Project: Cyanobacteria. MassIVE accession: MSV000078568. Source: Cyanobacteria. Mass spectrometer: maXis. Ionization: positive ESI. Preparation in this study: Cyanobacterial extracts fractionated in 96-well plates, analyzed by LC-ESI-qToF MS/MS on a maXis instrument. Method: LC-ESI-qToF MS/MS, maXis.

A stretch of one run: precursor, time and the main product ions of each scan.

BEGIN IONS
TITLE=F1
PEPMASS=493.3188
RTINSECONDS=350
109.101 65
112.050 110
115.053 81
211.067 68
221.045 65
223.148 76
227.081 78
229.073 81
231.066 98
285.094 93
287.128 76
301.135 95
313.176 85
321.169 90
340.700 71
350.158 83
361.171 71
365.309 70
375.182 63
377.189 68
381.177 73
423.180 90
435.216 80
456.118 70
472.733 90
490.263 145
491.326 173
493.312 999
END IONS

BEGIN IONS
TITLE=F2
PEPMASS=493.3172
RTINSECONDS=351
133.064 66
135.083 91
171.066 101
177.092 62
183.112 57
220.096 59
221.021 74
238.139 72
259.145 69
264.957 57
284.117 68
285.202 77
287.114 62
292.999 60
293.282 60
323.269 69
332.187 66
351.105 81
364.135 63
381.183 68
397.160 71
422.231 59
424.151 77
445.205 81
477.349 65
491.267 74
491.330 168
493.311 999
END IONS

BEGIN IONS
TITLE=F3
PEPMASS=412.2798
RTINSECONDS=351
73.969 349
119.084 306
131.090 289
156.039 486
159.117 246
163.155 268
169.049 661
183.063 246
216.026 251
239.168 311
240.132 562
245.149 251
247.088 246
253.099 268
253.207 289
265.093 268
276.262 273
281.134 999
282.143 273
301.208 295
307.217 273
309.169 344
323.191 257
391.903 382
407.492 257
410.156 257
410.271 284
410.737 300
END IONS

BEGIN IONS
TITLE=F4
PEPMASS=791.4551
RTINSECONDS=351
107.086 59
123.112 70
133.066 72
157.058 63
180.996 74
191.009 71
191.069 59
224.014 63
271.155 65
273.158 61
274.142 63
289.145 66
290.191 59
291.158 71
294.882 75
328.126 71
331.136 63
347.192 109
407.219 999
408.221 259
409.225 90
412.270 103
417.159 75
425.238 129
499.281 61
596.248 71
635.344 83
728.269 61
END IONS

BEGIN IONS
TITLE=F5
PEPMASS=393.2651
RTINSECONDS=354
108.879 624
133.062 796
137.135 749
161.023 749
161.135 640
171.084 765
193.080 686
197.080 718
202.133 796
217.124 827
246.928 999
254.180 827
256.158 702
263.004 921
281.153 780
286.848 827
293.210 655
301.225 733
304.068 640
307.154 671
313.053 655
317.212 640
324.903 780
329.226 812
334.167 936
365.184 671
376.254 640
390.312 874
END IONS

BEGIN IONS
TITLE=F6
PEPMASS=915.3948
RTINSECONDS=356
221.045 239
224.151 229
287.165 234
331.107 229
357.154 219
367.138 229
377.209 293
381.159 229
387.193 224
387.248 224
394.255 259
395.330 219
421.236 547
437.178 234
459.252 224
467.176 323
471.177 363
518.231 273
518.275 244
530.370 249
558.209 268
567.326 244
617.358 283
695.386 249
723.341 224
729.370 244
757.403 224
915.383 999
END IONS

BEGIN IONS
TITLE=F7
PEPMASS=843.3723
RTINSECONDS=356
195.060 25
213.073 20
223.094 22
281.101 97
299.109 38
300.114 29
309.127 38
310.129 17
367.134 80
368.134 28
385.147 54
395.165 68
421.231 24
453.169 34
471.183 88
472.181 25
481.203 83
482.208 21
557.223 40
558.221 17
567.241 73
568.240 20
643.256 32
653.280 55
654.273 26
729.282 29
739.315 70
843.360 999
END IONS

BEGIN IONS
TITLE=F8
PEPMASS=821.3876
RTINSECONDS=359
146.981 50
321.145 105
421.232 999
422.234 307
423.244 54
END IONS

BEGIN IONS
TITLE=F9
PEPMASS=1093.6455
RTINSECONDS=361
175.108 53
181.100 49
183.050 46
224.139 62
250.151 57
261.154 58
265.161 50
274.264 53
321.150 51
329.226 50
338.664 46
415.181 49
421.233 999
422.233 278
423.236 159
502.254 54
508.583 49
521.265 51
577.000 54
625.335 48
683.054 52
695.312 58
695.390 760
696.391 325
697.397 88
850.662 54
925.903 50
1020.481 52
END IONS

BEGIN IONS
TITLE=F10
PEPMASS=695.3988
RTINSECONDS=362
121.099 41
181.119 29
287.101 23
345.144 27
347.178 38
371.206 22
379.183 36
380.203 22
407.287 22
419.129 26
421.226 29
434.249 24
478.202 29
481.268 72
539.234 25
541.286 64
542.292 33
606.963 22
615.796 24
635.366 157
636.372 70
683.837 24
692.444 27
693.258 40
693.383 27
693.427 37
693.519 24
695.390 999
END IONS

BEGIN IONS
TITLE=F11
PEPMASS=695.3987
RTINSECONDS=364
185.136 16
240.093 17
253.163 16
273.147 17
281.186 21
309.198 17
317.155 18
341.192 16
347.167 17
357.198 17
387.220 19
394.132 17
424.898 21
432.257 17
437.235 20
481.272 37
482.276 19
497.261 20
522.070 18
541.291 64
542.304 26
601.346 19
634.768 19
635.368 71
636.370 37
693.359 29
693.431 20
695.391 999
END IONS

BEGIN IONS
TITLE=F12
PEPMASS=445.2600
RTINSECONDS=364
146.073 85
193.081 91
195.068 100
207.170 99
213.163 85
218.072 108
237.016 87
238.120 79
276.040 91
280.073 91
283.112 81
294.094 81
294.999 93
299.208 89
301.139 79
305.155 77
335.230 81
341.167 77
347.193 87
361.190 116
371.257 102
376.193 77
405.201 83
411.294 83
419.182 77
427.351 116
443.346 89
445.254 999
END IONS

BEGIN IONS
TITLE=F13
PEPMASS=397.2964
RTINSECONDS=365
149.029 95
171.027 101
182.133 101
198.085 95
198.129 93
199.076 250
221.152 105
235.165 103
243.888 91
254.184 154
269.169 153
277.110 93
283.189 131
295.185 342
299.159 191
301.212 91
309.206 126
317.208 100
323.218 201
335.191 156
338.112 91
362.280 91
365.184 166
379.282 264
394.265 110
395.276 353
395.339 169
397.292 999
END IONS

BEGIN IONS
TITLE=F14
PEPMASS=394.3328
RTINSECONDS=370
113.034 64
142.972 52
145.102 51
161.094 59
163.043 75
189.162 52
193.158 62
208.122 66
220.081 52
224.995 67
253.179 54
265.155 56
267.210 57
294.196 64
294.227 60
295.192 59
317.208 97
323.212 55
328.663 64
336.032 62
351.135 52
355.355 62
360.933 62
365.865 59
372.915 50
376.243 55
392.306 82
394.328 999
END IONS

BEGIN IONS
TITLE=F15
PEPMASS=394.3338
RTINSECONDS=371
135.117 29
145.100 29
147.123 30
150.992 39
157.100 27
168.103 29
174.843 34
199.016 41
214.125 41
218.063 33
225.019 31
237.061 33
255.165 31
261.228 33
264.151 44
275.033 27
286.134 40
287.145 33
295.190 51
318.219 42
325.129 60
351.172 32
355.186 31
377.278 31
386.895 32
391.324 35
392.311 60
394.328 999
END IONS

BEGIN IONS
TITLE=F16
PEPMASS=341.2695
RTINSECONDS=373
74.005 37
83.962 30
117.073 38
143.086 30
149.094 37
153.102 27
163.111 29
169.109 34
187.155 28
190.088 29
192.078 26
231.136 26
265.132 28
283.172 29
291.148 37
303.274 27
307.181 30
314.149 27
325.212 21
339.191 91
339.249 81
341.267 999
END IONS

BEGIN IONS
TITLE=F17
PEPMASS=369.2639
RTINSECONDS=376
109.099 82
119.084 82
125.138 92
143.067 80
145.066 82
149.136 92
153.053 82
155.106 111
161.092 80
175.161 84
179.142 197
209.134 99
211.177 99
214.064 97
214.184 105
217.139 94
233.231 80
249.132 86
251.181 80
269.241 88
305.162 124
321.219 84
336.193 107
349.213 120
354.336 271
355.324 132
360.199 84
369.260 999
END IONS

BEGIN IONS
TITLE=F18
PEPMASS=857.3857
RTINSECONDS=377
165.126 415
171.118 398
180.044 542
188.047 491
238.132 423
243.162 423
282.099 482
295.124 728
329.179 415
331.176 423
344.099 415
367.132 618
381.147 584
395.167 838
409.182 584
441.203 491
455.200 406
467.180 423
471.179 542
481.203 694
489.338 415
495.197 576
495.232 677
571.233 804
572.239 635
600.235 415
657.281 482
667.303 999
END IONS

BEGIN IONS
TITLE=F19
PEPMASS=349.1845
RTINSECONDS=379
86.071 88
121.097 70
123.116 56
131.085 76
133.101 112
145.105 74
161.132 59
163.142 58
171.113 58
173.047 57
175.150 57
176.152 54
185.132 56
187.076 62
189.069 57
191.144 57
205.195 57
241.208 70
259.203 339
260.204 57
271.162 57
282.061 56
317.204 58
319.166 78
328.674 80
332.100 59
337.219 58
349.180 999
END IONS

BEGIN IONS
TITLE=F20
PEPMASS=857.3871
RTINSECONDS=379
204.150 467
281.097 884
282.102 396
309.121 510
323.145 453
332.155 359
367.128 439
368.156 403
381.147 827
385.163 359
395.167 510
396.185 388
453.171 956
471.188 604
481.206 712
485.204 431
495.221 949
496.226 647
571.246 999
581.252 762
617.388 410
643.250 439
657.284 460
667.297 510
668.293 482
743.299 410
753.325 467
851.854 474
END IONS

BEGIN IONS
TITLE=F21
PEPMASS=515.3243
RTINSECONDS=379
123.116 53
145.098 47
147.075 48
159.082 55
159.120 47
171.107 54
173.121 49
179.060 48
181.087 52
183.085 55
201.164 58
247.151 71
273.066 50
298.135 68
305.103 48
330.662 56
355.298 57
369.166 64
422.142 52
455.137 48
463.725 49
497.305 49
497.429 57
498.184 49
504.074 53
512.332 52
513.315 103
515.317 999
END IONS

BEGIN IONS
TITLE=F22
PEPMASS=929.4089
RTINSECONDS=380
223.090 44
281.102 50
282.105 40
299.108 68
309.132 37
367.136 115
385.150 57
395.165 61
396.172 64
453.174 62
454.172 53
471.181 94
481.203 132
482.212 39
539.215 82
557.217 99
567.234 91
621.257 43
625.253 37
643.264 74
644.262 66
653.276 85
729.285 50
730.293 57
815.334 36
825.347 85
927.589 44
929.400 999
END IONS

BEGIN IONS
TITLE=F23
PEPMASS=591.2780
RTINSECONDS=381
121.104 110
132.053 99
161.155 112
164.112 103
167.049 112
172.119 108
221.119 101
246.032 112
257.067 110
263.129 141
283.219 205
305.176 165
368.046 106
377.186 128
455.201 103
459.210 110
471.277 117
472.509 119
474.250 101
488.261 128
502.176 108
532.361 103
533.220 103
561.181 103
579.288 117
588.305 169
589.390 174
591.271 999
END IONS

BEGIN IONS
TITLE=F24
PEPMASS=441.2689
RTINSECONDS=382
62.989 775
95.087 894
107.082 686
109.099 626
117.069 730
149.093 715
166.089 656
177.140 775
214.120 626
230.030 730
273.128 656
288.925 611
301.149 626
310.221 686
328.912 641
331.176 805
332.227 835
336.135 745
341.208 641
343.222 656
357.286 775
367.203 775
377.317 626
382.243 700
419.170 686
439.238 671
439.307 626
439.339 999
END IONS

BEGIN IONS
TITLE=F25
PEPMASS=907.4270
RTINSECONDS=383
137.131 151
155.070 999
156.071 170
173.082 144
241.107 230
242.113 173
287.149 157
327.142 350
345.157 450
391.201 234
431.187 146
432.202 208
457.224 142
460.217 179
473.195 146
477.228 230
478.229 173
517.228 286
564.270 144
603.266 144
735.398 162
821.372 175
821.423 157
865.484 157
903.573 370
904.560 197
905.413 146
905.567 153
END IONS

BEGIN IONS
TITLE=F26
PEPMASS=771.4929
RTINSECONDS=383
181.101 77
187.150 83
209.111 75
231.097 79
233.122 83
244.140 77
285.058 80
341.270 107
342.271 90
345.197 74
362.860 79
363.171 75
372.174 80
379.319 87
390.259 168
392.274 74
397.197 93
407.215 75
441.290 87
445.260 122
465.024 82
495.376 101
501.143 82
555.223 79
568.703 104
643.266 82
651.286 87
771.483 999
END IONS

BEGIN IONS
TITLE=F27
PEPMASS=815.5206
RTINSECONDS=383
135.076 54
173.024 57
179.114 64
185.057 69
191.157 55
216.105 63
248.147 69
251.181 55
259.062 62
268.060 62
285.243 59
287.186 65
311.175 67
327.233 60
341.266 129
349.228 82
369.678 80
387.182 63
405.146 60
485.310 62
506.279 67
648.390 84
652.258 59
673.265 64
737.445 58
758.428 58
813.370 59
815.510 999
END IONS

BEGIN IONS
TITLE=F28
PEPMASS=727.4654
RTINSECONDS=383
159.123 102
161.102 77
172.067 84
206.134 77
235.105 90
239.079 99
239.138 94
261.139 80
305.183 82
323.159 85
341.191 79
341.259 101
363.194 90
379.117 92
384.258 79
390.262 84
451.074 90
476.276 79
491.234 87
519.270 94
525.158 79
525.295 79
591.292 96
593.365 77
597.231 85
604.197 77
646.455 80
727.458 999
END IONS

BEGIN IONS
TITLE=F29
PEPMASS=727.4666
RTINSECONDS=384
158.968 44
193.105 40
223.184 44
235.144 42
259.091 40
278.158 44
334.138 40
341.263 105
353.212 45
355.182 57
399.226 48
423.259 40
459.142 40
480.734 41
519.261 58
520.282 40
549.255 43
556.476 40
564.812 42
594.539 40
598.286 46
663.088 43
679.424 42
724.404 51
725.300 50
725.387 59
725.451 40
727.459 999
END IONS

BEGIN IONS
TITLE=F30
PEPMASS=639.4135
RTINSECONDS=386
139.077 93
156.079 75
163.111 80
170.091 86
213.075 76
228.237 76
237.144 110
246.069 80
268.158 83
273.191 80
299.204 89
311.129 114
320.150 94
321.172 81
341.273 81
355.193 91
358.234 86
389.193 84
419.235 86
458.191 84
478.145 84
490.188 80
504.704 93
602.255 97
618.204 80
637.377 122
637.398 146
639.405 999
END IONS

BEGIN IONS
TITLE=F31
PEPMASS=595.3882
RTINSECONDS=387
109.106 79
145.098 69
163.086 106
220.126 69
222.002 69
239.122 71
249.088 69
251.106 72
265.129 74
279.088 78
287.162 85
297.242 71
313.092 83
316.195 69
319.227 76
341.278 72
357.218 82
361.099 71
396.102 71
539.189 81
549.273 79
561.770 74
566.175 82
584.805 78
592.278 103
593.352 75
593.398 79
595.379 999
END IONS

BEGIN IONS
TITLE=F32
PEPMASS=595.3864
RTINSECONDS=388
109.099 42
124.989 48
197.131 44
199.099 49
239.091 39
244.181 40
248.034 46
275.120 45
299.122 54
312.219 47
313.232 45
321.237 49
372.719 40
376.251 42
380.304 41
386.668 41
417.159 45
453.766 44
455.272 40
471.216 45
519.254 42
539.253 40
577.268 48
590.295 45
592.269 44
592.822 45
593.117 53
595.381 999
END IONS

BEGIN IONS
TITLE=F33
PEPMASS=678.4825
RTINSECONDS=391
133.091 228
141.051 175
153.095 179
171.136 175
179.124 190
181.999 179
239.202 182
257.121 194
260.120 175
264.128 190
281.156 182
297.232 273
305.194 179
349.232 999
350.244 198
367.221 281
407.215 179
417.175 186
421.302 205
455.353 201
486.288 179
496.266 179
531.223 179
585.354 182
595.524 179
603.286 194
624.003 182
678.480 661
END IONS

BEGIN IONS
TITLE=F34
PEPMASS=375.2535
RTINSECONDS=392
109.101 93
159.115 87
163.150 90
179.092 79
187.153 72
207.110 76
211.119 85
226.158 77
253.113 77
256.808 68
261.110 74
270.074 72
295.224 82
296.248 69
297.239 214
297.280 87
315.212 69
317.704 69
327.184 105
339.203 74
345.201 80
353.200 68
354.205 103
354.342 77
371.210 98
373.224 162
373.260 69
375.251 999
END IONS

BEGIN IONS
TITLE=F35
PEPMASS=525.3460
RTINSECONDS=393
121.086 275
133.126 258
135.122 337
151.109 320
161.104 309
179.065 258
228.159 253
280.302 320
291.125 286
293.183 303
297.236 449
309.160 337
309.188 253
314.219 275
326.185 253
356.293 264
369.162 309
395.156 314
395.698 270
399.237 999
400.236 494
427.832 286
436.268 247
458.732 247
484.341 253
499.321 281
504.565 247
523.353 320
END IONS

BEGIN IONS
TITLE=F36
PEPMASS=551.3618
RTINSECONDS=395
151.085 26
155.068 24
189.072 20
196.148 28
199.097 54
200.107 20
236.042 31
243.116 25
249.144 19
252.075 25
282.051 21
295.142 23
305.212 21
318.237 24
339.207 24
391.190 19
396.233 22
415.170 25
419.748 28
465.250 30
466.241 22
467.254 23
490.237 20
490.678 19
498.104 24
504.225 28
517.378 21
551.355 999
END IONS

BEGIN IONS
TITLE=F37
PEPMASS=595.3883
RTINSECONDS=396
135.053 28
140.081 25
149.095 25
157.100 25
175.027 25
194.085 25
200.101 32
232.091 25
249.157 25
271.158 26
273.168 26
289.138 25
297.241 53
319.227 46
345.167 30
349.184 27
362.125 25
399.234 199
400.233 36
409.681 25
459.235 25
525.337 487
526.341 141
527.338 62
527.719 33
581.762 27
593.358 44
595.381 999
END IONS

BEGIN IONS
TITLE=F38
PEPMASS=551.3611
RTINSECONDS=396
109.099 26
127.037 18
142.059 20
153.095 20
158.965 21
164.074 18
172.069 24
184.110 24
193.055 19
200.093 20
223.068 18
226.083 20
244.125 19
271.157 31
284.097 18
303.151 19
341.268 24
356.158 26
379.206 19
406.203 19
413.246 19
421.295 18
425.694 18
455.243 19
465.243 21
537.388 20
549.283 28
551.354 999
END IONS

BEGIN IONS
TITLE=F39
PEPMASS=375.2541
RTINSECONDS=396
109.099 50
110.024 43
127.036 43
177.858 44
183.034 53
193.119 41
234.053 48
237.190 48
264.141 55
269.215 42
288.090 41
295.228 40
297.129 40
297.236 164
305.197 42
311.059 39
311.684 55
327.121 42
340.124 44
341.229 43
351.277 57
353.204 50
355.208 73
372.218 40
373.011 47
373.236 73
373.271 41
375.249 999
END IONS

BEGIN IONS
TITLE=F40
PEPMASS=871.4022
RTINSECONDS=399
209.080 136
295.112 89
299.108 84
309.138 102
313.127 185
323.155 105
336.661 97
369.227 83
375.205 92
423.205 101
426.269 88
440.272 92
467.190 167
471.172 105
485.196 101
495.214 165
509.230 136
525.333 141
582.271 91
585.281 86
595.263 177
597.313 84
623.360 88
767.364 120
776.424 91
869.479 105
869.563 105
871.394 999
END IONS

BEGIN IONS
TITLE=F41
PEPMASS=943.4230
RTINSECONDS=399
151.075 75
163.116 75
211.110 88
223.092 71
267.152 77
315.198 87
329.165 90
351.102 70
376.247 70
395.164 126
430.265 75
471.179 81
475.238 90
495.221 68
499.255 68
526.346 97
557.212 80
567.238 136
598.189 78
624.764 74
635.310 74
667.289 109
753.326 99
754.333 91
815.332 71
925.965 71
941.644 72
943.416 999
END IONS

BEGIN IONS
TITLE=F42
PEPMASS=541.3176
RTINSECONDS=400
127.002 81
147.068 72
167.042 88
195.085 85
234.074 78
242.049 81
254.025 76
270.169 71
287.165 73
289.146 999
290.149 169
293.831 79
295.163 442
296.179 76
299.029 84
307.159 475
308.163 135
325.167 78
336.660 76
369.189 79
487.790 71
491.132 82
494.601 75
498.503 76
507.497 94
534.241 72
539.296 109
541.310 266
END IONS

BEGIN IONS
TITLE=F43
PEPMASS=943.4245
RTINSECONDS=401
281.099 100
309.127 68
381.147 73
385.139 58
395.172 94
467.193 83
471.183 57
481.205 74
485.196 65
495.221 61
496.218 77
525.339 65
540.221 57
571.235 79
581.261 128
582.269 73
661.250 56
667.292 64
729.278 71
743.316 94
744.330 76
753.327 123
754.351 70
839.357 56
839.543 56
884.931 59
916.294 64
943.413 999
END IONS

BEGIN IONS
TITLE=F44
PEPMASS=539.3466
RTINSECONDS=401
107.098 41
121.064 44
121.097 43
139.034 49
163.073 42
227.147 48
273.164 45
289.147 999
290.149 111
291.040 51
291.150 54
295.197 42
307.158 585
308.160 178
311.130 51
330.172 44
362.951 55
370.187 45
379.260 45
385.232 44
411.261 60
433.922 49
478.298 42
498.490 42
536.853 46
537.285 52
537.341 101
539.339 64
END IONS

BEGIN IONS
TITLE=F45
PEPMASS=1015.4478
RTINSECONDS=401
223.092 46
281.096 76
367.131 142
385.140 54
395.167 87
453.172 114
454.168 40
471.183 71
481.208 73
482.206 48
539.206 83
557.224 122
567.244 99
568.248 46
569.248 44
626.247 38
643.252 97
644.248 40
645.276 42
653.273 98
654.276 36
729.288 54
730.295 39
739.313 37
816.323 42
825.345 87
911.384 63
1015.435 999
END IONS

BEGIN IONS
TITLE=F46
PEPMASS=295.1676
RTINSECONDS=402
95.086 99
107.086 53
119.089 74
121.099 112
141.125 62
146.106 57
150.022 56
153.026 57
155.108 57
159.117 75
169.157 91
183.138 999
184.140 106
222.141 60
226.122 56
233.221 91
249.094 59
251.236 565
261.220 66
267.165 83
268.164 60
273.128 70
279.174 61
279.232 244
285.179 74
293.064 59
293.142 78
295.164 843
END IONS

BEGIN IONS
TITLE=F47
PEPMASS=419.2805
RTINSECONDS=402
102.966 63
183.142 51
214.166 49
248.150 52
251.143 54
261.157 123
268.176 70
285.058 49
285.125 61
289.149 131
293.701 53
297.132 62
297.204 62
314.682 60
319.229 117
338.306 61
353.198 71
356.219 162
356.722 51
359.224 112
382.321 52
393.200 52
399.162 50
399.341 55
409.165 59
416.261 51
417.153 53
419.275 999
END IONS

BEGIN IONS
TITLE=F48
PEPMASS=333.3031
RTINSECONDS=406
97.100 53
113.131 56
129.065 66
133.085 202
136.925 55
138.102 52
151.096 624
152.100 108
165.126 52
183.074 58
189.137 75
205.124 58
208.115 113
235.019 51
247.204 62
261.183 61
269.221 56
275.211 67
285.279 56
289.141 98
290.152 54
298.183 73
299.197 71
307.164 72
315.685 58
318.194 59
322.161 53
331.222 999
END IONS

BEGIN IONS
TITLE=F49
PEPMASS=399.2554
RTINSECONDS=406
140.987 128
147.111 92
154.020 92
175.148 81
177.174 85
191.171 85
201.075 87
239.239 90
274.129 92
285.206 157
289.141 81
304.877 87
306.209 81
315.109 81
319.223 278
320.223 92
338.155 85
339.236 85
341.196 148
357.154 87
359.263 99
371.206 114
381.302 81
382.332 110
396.288 94
397.188 83
397.224 153
399.250 999
END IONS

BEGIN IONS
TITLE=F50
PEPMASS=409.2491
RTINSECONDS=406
91.054 78
135.984 97
140.987 78
161.137 70
163.091 70
182.114 85
199.077 71
228.126 73
229.077 75
239.196 90
242.926 87
255.197 97
269.084 92
281.229 80
289.202 71
311.253 75
312.261 78
331.227 75
339.224 87
341.211 78
362.113 71
377.081 73
393.316 138
399.206 80
402.753 87
407.226 325
407.327 83
409.244 999
END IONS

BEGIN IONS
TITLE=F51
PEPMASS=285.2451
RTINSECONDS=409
79.955 73
95.085 72
97.065 75
97.098 75
107.967 98
109.099 70
123.118 84
135.117 72
141.124 146
165.108 79
169.114 96
185.092 107
193.194 93
195.138 75
211.107 109
230.233 70
238.181 73
239.238 70
245.146 73
253.166 95
261.241 76
263.136 84
266.216 89
268.297 72
272.172 76
277.149 89
283.222 114
285.241 999
END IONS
